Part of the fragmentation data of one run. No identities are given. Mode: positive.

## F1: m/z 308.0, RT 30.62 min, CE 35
201.8 14
208.0 4
208.9 3
243.9 43
244.9 6
265.8 33
279.9 72
290.1 7
291.0 3
307.9 100

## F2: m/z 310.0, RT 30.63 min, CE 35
201.9 3
203.9 7
244.0 13
245.3 4
246.0 25
247.1 3
267.8 30
281.9 71
292.0 7
309.9 100

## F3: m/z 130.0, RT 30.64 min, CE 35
83.8 20
101.9 1
111.9 1
129.8 100

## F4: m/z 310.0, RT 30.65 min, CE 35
114.0 3
201.9 3
203.9 7
208.1 3
243.9 11
245.9 25
247.1 3
267.9 30
281.9 80
292.1 6
309.9 100

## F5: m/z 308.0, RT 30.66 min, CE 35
201.9 11
207.9 3
209.0 4
243.9 39
245.0 6
265.9 37
279.9 75
281.0 3
290.0 6
307.9 100

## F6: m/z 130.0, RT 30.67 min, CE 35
83.8 21
101.9 1
111.9 1
129.8 100

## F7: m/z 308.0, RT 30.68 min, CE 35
174.9 3
201.8 14
209.0 4
243.9 36
245.0 6
265.8 29
279.8 72
280.9 3
289.9 7
307.9 100

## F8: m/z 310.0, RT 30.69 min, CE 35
113.9 3
201.9 3
203.8 6
208.9 3
243.9 13
245.9 26
247.0 3
267.9 32
281.9 78
291.9 6
309.9 100

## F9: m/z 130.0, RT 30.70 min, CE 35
83.9 21
102.0 1
111.9 1
129.8 100

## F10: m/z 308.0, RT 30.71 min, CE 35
202.0 8
208.0 4
209.0 4
243.9 40
245.0 7
265.8 33
279.9 72
281.0 2
290.1 6
291.0 2
307.9 100

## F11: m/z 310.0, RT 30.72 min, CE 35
113.8 2
201.9 5
203.8 7
243.9 14
245.1 3
245.9 25
247.0 3
267.8 33
281.9 79
292.0 8
309.9 100

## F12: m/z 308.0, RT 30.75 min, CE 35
201.8 12
207.9 3
209.0 4
243.9 42
245.1 5
265.8 37
279.9 75
290.1 7
290.9 3
307.9 100

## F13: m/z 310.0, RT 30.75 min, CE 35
113.8 3
202.0 3
203.8 9
208.0 3
243.9 14
245.2 5
245.9 26
247.0 4
267.8 33
281.9 78
292.0 8
293.0 4
309.9 100

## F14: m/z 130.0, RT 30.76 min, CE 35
83.8 21
111.9 1
129.8 100

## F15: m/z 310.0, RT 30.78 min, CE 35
202.0 3
203.8 7
207.9 3
208.9 3
243.9 11
245.2 3
245.9 24
246.9 4
267.8 34
269.0 3
281.9 78
292.0 8
309.9 100

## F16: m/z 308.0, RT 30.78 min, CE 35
201.9 11
208.0 3
209.0 3
243.9 38
245.0 5
265.9 33
279.9 69
289.9 6
307.9 100

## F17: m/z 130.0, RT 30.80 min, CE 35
83.8 21
111.9 1
129.8 100

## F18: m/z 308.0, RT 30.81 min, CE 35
201.9 9
243.9 38
245.0 6
265.8 30
279.9 76
290.0 6
307.9 100

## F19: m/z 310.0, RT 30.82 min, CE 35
201.9 4
203.9 9
209.0 3
243.9 14
245.8 32
247.1 5
267.9 32
281.9 84
292.0 8
309.9 100

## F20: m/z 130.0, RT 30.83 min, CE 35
83.8 21
102.0 1
111.9 1
129.8 100

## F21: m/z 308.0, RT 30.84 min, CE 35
201.8 12
208.1 2
208.9 2
243.9 40
245.0 7
265.8 32
266.9 2
279.9 63
281.0 3
290.1 5
307.9 100

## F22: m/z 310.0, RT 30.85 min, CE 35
113.9 3
203.9 6
207.9 3
209.0 2
243.9 13
245.9 29
267.8 29
281.9 78
292.0 6
309.9 100

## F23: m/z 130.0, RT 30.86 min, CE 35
83.8 18
109.9 1
111.8 1
121.4 1
129.8 100

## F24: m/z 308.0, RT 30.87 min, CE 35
201.8 10
208.0 3
208.9 4
243.9 40
245.1 5
265.8 28
279.9 72
290.1 6
291.0 2
307.9 100

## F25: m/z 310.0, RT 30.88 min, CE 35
113.9 2
201.9 3
203.8 9
207.9 2
244.0 10
245.9 26
246.9 3
267.8 30
281.9 75
292.1 7
309.9 100

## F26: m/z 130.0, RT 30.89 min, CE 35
83.8 20
109.9 1
111.9 1
120.9 1
129.8 100

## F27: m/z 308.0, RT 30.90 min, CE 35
201.8 10
208.0 3
208.9 2
243.9 34
244.9 7
265.9 29
279.9 68
290.0 6
291.0 3
308.0 100

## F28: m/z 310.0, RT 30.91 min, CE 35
114.0 3
201.8 3
203.9 5
209.0 2
244.0 13
245.2 2
246.0 22
247.0 3
267.8 31
281.9 74
292.1 7
309.9 100

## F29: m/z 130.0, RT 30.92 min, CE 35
83.8 22
111.9 1
129.8 100

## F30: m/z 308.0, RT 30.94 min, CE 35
202.0 9
208.9 4
243.9 33
245.0 6
265.8 26
279.8 67
290.0 6
291.0 3
307.9 100

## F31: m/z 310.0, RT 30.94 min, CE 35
113.9 3
201.9 4
203.9 6
243.9 14
245.0 3
246.0 26
247.0 3
267.9 31
281.9 78
291.9 7
309.9 100

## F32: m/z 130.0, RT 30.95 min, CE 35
83.9 20
101.9 1
111.8 1
129.8 100

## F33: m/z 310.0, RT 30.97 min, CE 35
201.8 3
203.9 8
207.9 3
244.0 13
245.8 32
246.9 4
267.8 34
281.9 87
292.1 5
309.8 100

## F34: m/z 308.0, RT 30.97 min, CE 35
201.9 9
208.1 3
209.0 3
243.9 36
245.1 7
265.8 30
279.9 74
290.1 7
307.9 100

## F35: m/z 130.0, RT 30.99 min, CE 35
83.8 20
101.9 1
111.9 1
129.8 100

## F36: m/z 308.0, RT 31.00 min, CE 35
179.9 2
201.9 9
207.9 3
208.9 3
244.0 40
244.9 7
265.8 32
279.9 71
290.0 7
291.0 2
307.9 100

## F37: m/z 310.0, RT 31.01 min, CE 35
113.9 3
201.9 4
203.9 9
244.0 14
245.8 31
247.0 3
267.8 30
268.9 3
281.9 82
292.0 7
309.9 100

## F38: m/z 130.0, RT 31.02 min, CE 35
83.8 21
111.9 1
129.8 100

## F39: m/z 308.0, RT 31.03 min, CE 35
201.9 10
208.9 2
243.9 35
244.8 8
265.9 38
267.0 3
279.9 68
281.0 3
290.0 5
307.9 100

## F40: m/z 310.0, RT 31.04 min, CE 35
113.9 2
201.9 3
203.8 6
208.0 3
243.9 14
245.3 4
246.0 21
247.0 5
267.9 33
281.9 74
292.0 6
309.9 100

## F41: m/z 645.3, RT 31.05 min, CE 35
490.1 3
522.1 7
613.1 100

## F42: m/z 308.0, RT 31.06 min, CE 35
174.8 2
201.9 9
207.9 2
209.1 4
243.9 37
244.9 6
265.8 29
279.9 70
280.9 2
290.1 6
291.1 2
307.9 100

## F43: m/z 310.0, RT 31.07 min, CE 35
113.9 3
201.8 4
203.9 7
243.9 15
245.0 3
246.0 27
247.1 3
267.8 33
281.9 73
292.0 7
309.8 100

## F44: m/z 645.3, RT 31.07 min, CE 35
522.1 7
613.1 100

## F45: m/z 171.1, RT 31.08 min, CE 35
71.7 6
88.9 76
110.9 5
129.7 4
152.9 13
171.0 100

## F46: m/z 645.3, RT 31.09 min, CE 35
490.2 3
492.2 3
522.1 7
613.2 100

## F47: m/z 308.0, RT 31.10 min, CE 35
174.9 2
201.9 9
208.0 4
209.0 4
243.9 39
245.0 7
265.8 32
279.9 67
281.0 4
290.0 5
307.9 100

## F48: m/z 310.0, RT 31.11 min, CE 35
201.9 4
203.9 6
243.9 9
246.0 32
247.0 3
267.9 30
268.9 2
281.9 72
292.0 5
309.9 100

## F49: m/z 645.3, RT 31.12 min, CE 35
490.1 3
492.2 4
522.1 7
613.1 100

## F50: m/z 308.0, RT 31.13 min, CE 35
201.9 9
208.0 4
209.0 3
243.8 36
244.9 6
265.9 32
272.5 2
279.9 68
280.9 2
290.1 7
307.9 100

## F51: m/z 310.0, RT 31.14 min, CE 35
201.8 4
203.9 7
209.0 2
244.0 13
245.9 26
247.0 2
267.8 30
281.9 74
292.2 6
309.9 100

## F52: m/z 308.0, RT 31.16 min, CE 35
201.9 10
207.9 2
208.9 2
243.9 38
245.0 6
265.8 28
279.9 66
290.0 7
291.0 2
307.9 100

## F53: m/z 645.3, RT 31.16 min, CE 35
490.2 3
492.1 5
522.1 7
613.1 100

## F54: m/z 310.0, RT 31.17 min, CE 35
113.9 3
201.9 3
204.0 6
207.9 2
243.9 12
245.1 4
246.0 25
246.9 2
267.9 32
281.9 75
292.1 6
309.9 100

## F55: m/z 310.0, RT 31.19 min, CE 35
113.9 2
201.9 3
203.8 7
208.9 2
243.9 12
246.0 26
246.9 3
267.9 31
281.8 76
292.0 6
309.9 100

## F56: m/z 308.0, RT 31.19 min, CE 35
201.9 10
208.0 4
208.9 3
243.9 46
245.0 10
265.8 36
279.9 79
289.8 6
291.1 3
307.9 100

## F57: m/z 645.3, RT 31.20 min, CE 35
492.1 7
522.2 7
613.1 100

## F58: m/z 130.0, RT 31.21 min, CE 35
83.8 21
102.1 1
112.0 1
129.8 100

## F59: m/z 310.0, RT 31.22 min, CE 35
113.8 3
201.9 2
203.9 8
243.9 15
245.0 4
245.9 27
247.0 3
267.8 33
268.8 2
281.9 79
292.0 6
309.9 100

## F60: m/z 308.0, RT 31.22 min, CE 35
201.9 8
208.0 3
208.9 4
243.9 36
245.0 6
265.8 35
279.9 66
281.0 3
290.0 4
290.9 4
307.9 100

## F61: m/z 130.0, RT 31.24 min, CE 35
83.8 21
111.9 1
129.8 100

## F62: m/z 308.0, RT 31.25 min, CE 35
201.9 10
208.0 2
208.9 3
243.9 39
244.9 5
265.8 33
279.8 70
290.0 7
307.9 100

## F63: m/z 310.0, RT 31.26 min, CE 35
201.9 3
203.9 7
209.0 3
243.9 14
245.0 3
245.9 23
246.9 3
267.9 31
281.9 78
292.1 5
309.8 100

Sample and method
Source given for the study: Solanum lycopersicum
MS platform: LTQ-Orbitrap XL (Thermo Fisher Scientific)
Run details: dev stage: stage 2 fruit; isolate: KTP001; tissue: fruit; organism: Solanum lycopersicum
Data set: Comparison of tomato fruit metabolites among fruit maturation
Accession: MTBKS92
